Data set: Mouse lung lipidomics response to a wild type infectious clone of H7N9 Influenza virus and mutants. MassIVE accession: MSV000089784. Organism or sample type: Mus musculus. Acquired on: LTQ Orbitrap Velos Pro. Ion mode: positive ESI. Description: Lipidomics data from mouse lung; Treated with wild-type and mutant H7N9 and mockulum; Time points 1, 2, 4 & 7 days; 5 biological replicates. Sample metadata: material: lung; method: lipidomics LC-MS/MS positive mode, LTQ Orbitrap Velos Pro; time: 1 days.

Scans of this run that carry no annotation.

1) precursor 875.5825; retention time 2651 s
strong (>30%): 624.4413 799.6025
medium (5-30%): 564.4050 743.5160 783.5950 219.1270 362.1692 579.3416 828.6913 742.5361 787.6991 524.3031 346.1849
weak (<5%): 830.5002 217.1095 686.5070 690.7731 793.6835 630.5959 857.7937

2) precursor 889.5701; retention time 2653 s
strong (>30%): 629.5566 628.6102
medium (5-30%): 627.6272 871.7231 704.7501 342.3541 343.3125 813.5571
weak (<5%): 829.5330 831.5742 826.5547 341.3603 269.2309 344.3104 872.6100 609.6750 584.5161 853.6215 727.6010

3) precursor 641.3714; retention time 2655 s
strong (>30%): 194.9554 623.5383
medium (5-30%): 596.5986 577.9932 622.6688 578.6536 624.5969 283.2055 341.3076 595.6851 609.5791 585.3356 355.3687 560.6699 610.4883 531.5878 518.5436 335.3142 583.4343 284.1259 456.4340
weak (<5%): 581.3259 385.2879 543.4429 403.3900 477.3705 532.4795 559.5919

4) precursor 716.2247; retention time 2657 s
strong (>30%): 429.1284 667.1045 445.1147 681.2340 371.1093
medium (5-30%): 355.0699 651.1383 281.0466 519.2365 183.9983 297.1370 341.0483 698.7144
weak (<5%): 223.1071 697.8561 428.0792 665.3545 267.0983 547.7264

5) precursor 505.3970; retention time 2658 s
strong (>30%): 487.4507 488.3624 460.4010
medium (5-30%): 447.3686 489.1809 459.7897 445.3876 442.1970 496.9747 283.2110 282.1169 469.4741 343.1434 347.1097 446.3634 433.7761 174.1647 391.2889 477.1960 461.3239 300.3412
weak (<5%): 424.3652 281.1908 123.0583 321.1976 193.0875 345.2831 429.3418

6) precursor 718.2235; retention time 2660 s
strong (>30%): 669.0978 683.2690 431.1072 429.0983 447.1911 430.1110
medium (5-30%): 184.0254 373.1548 445.1142 371.1274 446.1918 357.1050 372.1683 620.5253 355.1122 700.7156 281.1672 356.1456 343.0903 667.5912 521.0798 299.0916 653.1561 699.7397
weak (<5%): 283.0433 658.5023 533.5095 223.0697

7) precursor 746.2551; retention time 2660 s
strong (>30%): 431.0841 575.6522 683.2266 669.1753 429.0943 447.1012 184.0203 430.2031
medium (5-30%): 373.1044 357.1222 445.1023 446.1458 728.6577 355.1324 371.1608 356.2286 653.2711 372.1949 668.4592 195.0250 686.6924 283.0637 521.2640 341.1586 729.6344 727.8613 281.1021
weak (<5%): 682.4785

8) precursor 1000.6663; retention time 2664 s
strong (>30%): 982.7909 942.7758 800.5713
medium (5-30%): 983.6252 832.8579 656.5310 811.8575 844.5242 564.2880 888.6846 962.6761 834.6055 716.5952 662.4215 736.3672 669.7158 730.9160 968.6376 913.6140 722.7418 840.6399 571.3968 841.6073 659.7072 580.3644 678.8445 547.4371 657.7138

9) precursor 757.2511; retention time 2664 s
strong (>30%): 697.5300 184.0489 698.6373 739.7198
medium (5-30%): 184.9834 538.2728 738.6194 185.9889 260.1558 573.7123 539.2797 187.0656 658.6191 261.2596 617.5725 574.5851 712.5197 659.6532 616.6493
weak (<5%): 615.6879 572.5692 478.1808 455.5562 346.1679 565.5272 469.5425 193.0252 682.6049

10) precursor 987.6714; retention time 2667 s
strong (>30%): 624.4288 799.5603 783.5474
medium (5-30%): 743.5985 628.6543 219.1234 828.6425 362.2267 787.5665 767.6495 564.4700 686.4584 627.6125 929.7523 346.2578 579.3810
weak (<5%): 630.2937 782.4673 580.3937 623.5989 574.2420 827.9874 524.5123 581.3759 468.2082 784.8068 788.4730

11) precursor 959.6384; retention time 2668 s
strong (>30%): 654.7036 699.7941 941.8766 915.7542 941.1738
medium (5-30%): 628.2837 757.5029 856.5388 741.5297 350.1754 885.5215 804.7419 779.6349 914.0386 535.7595 872.4896 652.5215 732.4709 532.5372 653.7570 802.6432 717.0736 655.5923 942.6100 860.1107 597.2844 929.8472 813.7751

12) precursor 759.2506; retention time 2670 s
strong (>30%): 184.0484
medium (5-30%): 504.3091 281.0379 741.6575 185.1179 282.1591 700.6927 740.5884 430.2135 699.6108
weak (<5%): 355.1662 429.1978 703.6101 671.5717

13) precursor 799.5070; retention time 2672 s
strong (>30%): 219.1730 363.1771 234.1600 307.1146
medium (5-30%): 525.2800 184.0721 219.1360 163.1109 469.2180
weak (<5%): 206.1652 581.3440 306.1071 222.1606 799.5073 100.1117 178.0972 177.0896 191.1425 149.0955 191.1048 687.3903

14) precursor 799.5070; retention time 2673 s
strong (>30%): 743.5148 581.3262
medium (5-30%): 525.3244 363.1381 687.5112 307.0814
weak (<5%): 742.6323 469.3049 631.3801 781.6254 219.0905 604.6876 741.3931 686.6837

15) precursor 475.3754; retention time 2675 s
strong (>30%): 303.1076 289.0674 307.1963 141.0686 155.0253 317.0585 99.0856 339.2533 321.1902 335.1896 169.0976 457.3388 419.3098
medium (5-30%): 113.0609 149.0002 167.0680 412.1735
weak (<5%): 247.3058 458.4081 275.0888 439.2524 317.7219 430.3132 363.1015 322.0477 301.0776 211.1157 340.8500

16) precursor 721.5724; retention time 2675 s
strong (>30%): 184.0723
medium (5-30%): 185.0760 186.0767
weak (<5%): 124.9992

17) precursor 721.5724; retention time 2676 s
strong (>30%): 184.0380 703.6416
medium (5-30%): 185.0308 186.0346
weak (<5%): 672.3417 686.2823

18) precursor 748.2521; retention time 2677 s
strong (>30%): 183.9972 431.1182 671.1062 433.1157 685.2622 730.6353 447.1785 432.1743
medium (5-30%): 449.2916 496.4688 577.6506 357.1628 430.1532 729.7488 373.2484 563.6008 649.5421 655.2418 359.1745 576.5900 355.0838 385.3846 364.4472 523.4041 429.1565 448.2693 446.2288 375.1430

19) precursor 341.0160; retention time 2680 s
strong (>30%): 325.0302 285.2692
medium (5-30%): 323.2740 267.3182 322.3091 281.2573 295.1988 137.1698 109.1436 324.2784 305.0041 249.2738 151.1944
weak (<5%): 326.0467 296.1592 251.2955 280.2895 229.2198 265.3070 253.1247 255.0937 163.0486 313.2806 223.9142 171.1574

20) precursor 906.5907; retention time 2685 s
strong (>30%): 888.7872 848.5736 429.1017 355.1384 286.9772 601.7156 721.6431
medium (5-30%): 627.6267 341.0772 646.7728 889.8555 808.9432 585.7812 871.8464 794.6951 769.6132 581.5813 877.4990 846.5962 430.1878 603.6156 850.7412 615.1742 819.6235 787.6520 821.6190 233.2881 712.7666

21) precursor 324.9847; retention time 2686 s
strong (>30%): 307.2121
medium (5-30%): 289.3015 279.1955 306.2572 267.1458 265.1949 283.1866 280.2752 271.1979 123.1410 266.2238 293.1288 308.2416 113.0502 209.1110 251.2042 261.0399
weak (<5%): 264.2578 255.2006 137.0421 226.2794 191.1064 151.1410 109.1069 237.2880 250.2585 185.1970 284.2703

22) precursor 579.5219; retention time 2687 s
strong (>30%): 266.2419 265.2495 267.2521 240.2734 239.2789 505.5371
medium (5-30%): 248.2345 561.5172 323.3394 322.3171 519.2899 241.2666 247.2462 137.1006 135.1740 221.2057 149.1102 136.1057 151.1750 533.9545 223.2513 516.5153 179.2318 163.0630 152.1961 523.6480 167.1714 503.5154

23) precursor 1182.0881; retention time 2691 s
strong (>30%): 1165.1974 701.0773 601.1023
medium (5-30%): 673.0729 573.0914 1164.1292
weak (<5%): 1162.9769 601.8102 605.4199

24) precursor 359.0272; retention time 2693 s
strong (>30%): 314.1403 341.1979 313.2207 317.1120 342.2693 295.9979
medium (5-30%): 301.2052 299.0539 191.1559 239.2105 219.1519 245.2309 237.2004 296.8689 323.3129 285.3138 315.1418 213.1206 247.1899 266.1917 256.2487 278.2244 345.2588 246.2133 137.0290 194.1007 284.1454 271.1218

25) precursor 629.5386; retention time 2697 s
strong (>30%): 342.2954 343.3025 341.2931
medium (5-30%): 611.4615 270.1881 269.1913
weak (<5%): 204.1041 344.2274 345.3623 203.1312

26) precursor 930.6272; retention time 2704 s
strong (>30%): 912.7264 286.9789 625.5897 646.6625 873.5056 870.6860
medium (5-30%): 828.8315 567.5336 604.5594 627.5269 592.8417 752.6168 675.4404 829.6454 921.6014 585.1860 807.4711 647.3094 810.3124 872.6002 628.3472 836.6195 856.6292 858.7925 613.6873 586.5321 874.3627 637.4274

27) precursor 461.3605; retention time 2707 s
strong (>30%): 289.0563 303.1001 141.1637 155.1019
medium (5-30%): 321.2342 307.2684 85.0936 149.0060 445.2102 113.1425 443.2803 405.2052
weak (<5%): 287.1120 166.9999 388.2666 403.3393 304.0063

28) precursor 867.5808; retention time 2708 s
strong (>30%): 682.6317 607.5881 604.6788 849.6860 807.4816
medium (5-30%): 782.7262 793.7588 822.6565 850.5555 681.6260 809.7247 627.4462 623.5833 766.6501 727.7969 603.5787 786.6460 673.7645 628.6302 625.5918 568.7947 768.1166 621.6453 780.4398 716.1598 527.2206 432.5321 655.4967

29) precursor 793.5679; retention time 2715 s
strong (>30%): 198.9731 184.0722
medium (5-30%): 185.0754 509.2033 216.9833 515.2719 465.2311 176.9914
weak (<5%): 124.9993 463.2191 146.9814 327.2248 301.2092 537.2523 489.2527 107.0851 231.1087 142.1811 441.2313

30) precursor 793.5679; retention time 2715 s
strong (>30%): 608.7175 669.4546 198.8975 652.6544 775.6061 184.0470 606.6509 607.7053
medium (5-30%): 537.3408 761.6237 509.2518 735.6550 776.5398 719.5771 465.2401 639.5974 511.3666 730.6594 650.4996 437.3155 733.3873 734.5483 185.0158 621.3718 711.6754 658.7288 455.3564 533.5389

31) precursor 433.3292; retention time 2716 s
strong (>30%): 98.9837 149.0224
medium (5-30%): 210.9490 363.0212 208.9516 345.0126
weak (<5%): 149.0446 361.0221 151.0409 343.0143 362.0231 238.9993 344.0120

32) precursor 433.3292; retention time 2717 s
strong (>30%): 275.0682 289.0909 141.0439 127.1002 85.1081
medium (5-30%): 320.9198 307.1713 293.1500 322.8664 345.0927 148.9604 415.3953 99.1134 342.9993 343.9934 318.9689
weak (<5%): 370.2936 210.9319 416.3391 167.0850 373.4056 208.9138 397.3106 268.9771 388.2722 289.7512 363.0170

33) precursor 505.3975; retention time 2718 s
strong (>30%): 487.4021 460.2667 488.3996
medium (5-30%): 496.7084 447.3179 442.3282 284.2320 375.2212 195.0451 489.3391 174.1169 461.3963 463.3826 424.3635
weak (<5%): 307.9868 416.6564 429.4157 444.4862 469.4702 407.3169 173.1131 423.3690 448.3037 457.4887 342.2612 175.1172 191.0157 401.4283

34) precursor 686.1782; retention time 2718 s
strong (>30%): 355.0677 285.0076
medium (5-30%): 281.0501 219.1736 359.0251 361.0234 299.0596 225.0426 221.0832 223.0621 343.0129 306.1070 341.0165 342.0150 431.0840 346.1730 357.0617 666.4813 163.1105 209.9325 627.9795 410.6764 277.2999 389.9228
weak (<5%): 549.1142

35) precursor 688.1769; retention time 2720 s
strong (>30%): 373.1278 547.5628 371.1152 357.0822 372.1407 355.0964
medium (5-30%): 356.1075 670.6876
weak (<5%): 431.0970 669.7178 433.1416 374.2545 375.1615 267.0156 671.4851 430.1815

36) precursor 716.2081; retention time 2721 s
strong (>30%): 184.0415 373.1891 371.0942 357.1236 355.0620 656.5693
medium (5-30%): 356.0929 697.8376 372.2797 699.6525 429.1806 698.8090 575.5784 681.3361 547.5953 445.2144 374.0128 667.2233 618.5237 657.5861 267.0006 655.8286 672.6089 609.3923 659.6022 353.3812 653.6434 184.9728

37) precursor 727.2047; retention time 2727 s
strong (>30%): 682.5265 681.5498 667.4811
medium (5-30%): 668.5397 629.5892 543.4759
weak (<5%): 708.7570 544.5042 709.6565 561.4305 548.4098 184.0895 664.4700 607.6836 562.4055 666.6959 628.6118

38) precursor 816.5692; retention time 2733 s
strong (>30%): 631.6292
medium (5-30%): 184.0315 798.6116 629.6733 630.7502
weak (<5%): 632.3557 757.7246 799.6111 546.4269 756.0236 756.7500 760.5280 758.6886 784.5940 185.0321 797.7708

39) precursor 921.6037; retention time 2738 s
strong (>30%): 921.6050 467.2626
medium (5-30%): 703.4387 219.1731 485.2734 685.4288 338.2459
weak (<5%): 311.2355 903.5945 411.2004 865.5410 96.0805

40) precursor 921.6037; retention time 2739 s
strong (>30%): 467.2916
medium (5-30%): 685.5046 703.4951 903.6587 338.2270 467.9371
weak (<5%): 865.6250 411.2164

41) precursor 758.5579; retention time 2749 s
strong (>30%): 184.0069
medium (5-30%): 185.0101 503.1049 281.0529 186.0221 429.1844 699.5892
weak (<5%): 617.6560 740.7080 504.4569

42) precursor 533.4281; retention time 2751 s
strong (>30%): 488.4388 515.5349
medium (5-30%): 516.5236 432.2265 474.7495 307.2582 475.5597 473.4066 487.4748 524.6897 431.2234 445.4312 491.2921 459.3143 470.4460 433.4673
weak (<5%): 308.3787 311.2105 434.4228 339.1161 457.2236 406.3474 393.2781 498.5291 193.1275 195.0151 403.2515 452.2920

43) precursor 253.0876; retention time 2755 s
strong (>30%): 235.1284 211.0196 194.9688
medium (5-30%): 207.1926 217.1802 193.1110 197.1074 165.0609 169.0839
weak (<5%): 153.0177 225.0576 235.9292 141.1067 177.0820 100.0941 121.0823 175.0487 123.0478 111.0857 183.0986 154.9613 179.0677 195.8039 127.0908 163.1298 113.0946

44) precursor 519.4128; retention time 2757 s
strong (>30%): 501.4628 474.3969
medium (5-30%): 503.1953 461.4715 502.4055 459.3548 281.0365 445.1747 500.5545 484.3846 401.3372 431.3676 473.3352 456.3843 443.4857 364.0791 333.3257 475.5722 487.4479 396.3641 181.0596 195.1184 437.9943 361.2759 379.2265 239.1265 289.2521 291.1435

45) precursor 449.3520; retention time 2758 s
strong (>30%): 291.1249 290.1502 141.0742 142.0763 431.3076 289.2145 309.1335
medium (5-30%): 308.1230 433.0961 143.0622 307.1677 404.3060 86.1178 149.9729 432.1770 386.2663 148.9756 389.3696
weak (<5%): 413.2907 403.3701 288.2415 375.2586 407.3982 337.2971 392.4353 393.1445 361.2870 150.9814

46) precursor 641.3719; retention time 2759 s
strong (>30%): 194.9499 623.5616 355.4328
medium (5-30%): 596.6320 455.3418 456.4494 578.6275 624.4782 547.3741 606.5244 622.5457 605.8014 595.6356 607.7240 583.4512 560.5690 611.1556 535.6460 351.3171 581.4765 568.8078 341.3768 367.3399 577.6428 459.3102 549.7799 532.4790 283.3285

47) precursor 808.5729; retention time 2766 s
strong (>30%): 184.0045
medium (5-30%): 623.5393 185.0086 185.9975 790.6614 613.7233
weak (<5%): 749.6332 609.6406 667.7111 521.4064

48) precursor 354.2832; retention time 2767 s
strong (>30%): 103.0341 175.0289 337.2290
medium (5-30%): 336.3976 266.9513
weak (<5%): 309.2079

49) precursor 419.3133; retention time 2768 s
strong (>30%): 275.1126 127.0591
medium (5-30%): 293.1924 85.1190 401.3698 148.9649 261.1561 289.1058 141.0691
weak (<5%): 363.1501 279.2563 374.2856 265.3200 402.3064 331.3870 377.3008 113.1179

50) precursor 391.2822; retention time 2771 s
strong (>30%): 148.9849 279.1622 113.1024
medium (5-30%): 167.0143 261.1603 373.3350
weak (<5%): 280.0910 374.3307

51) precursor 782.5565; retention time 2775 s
strong (>30%): 184.0091
medium (5-30%): 184.9876 723.6011 641.6155 185.9921 764.5916 565.5969
weak (<5%): 599.6553 722.7186
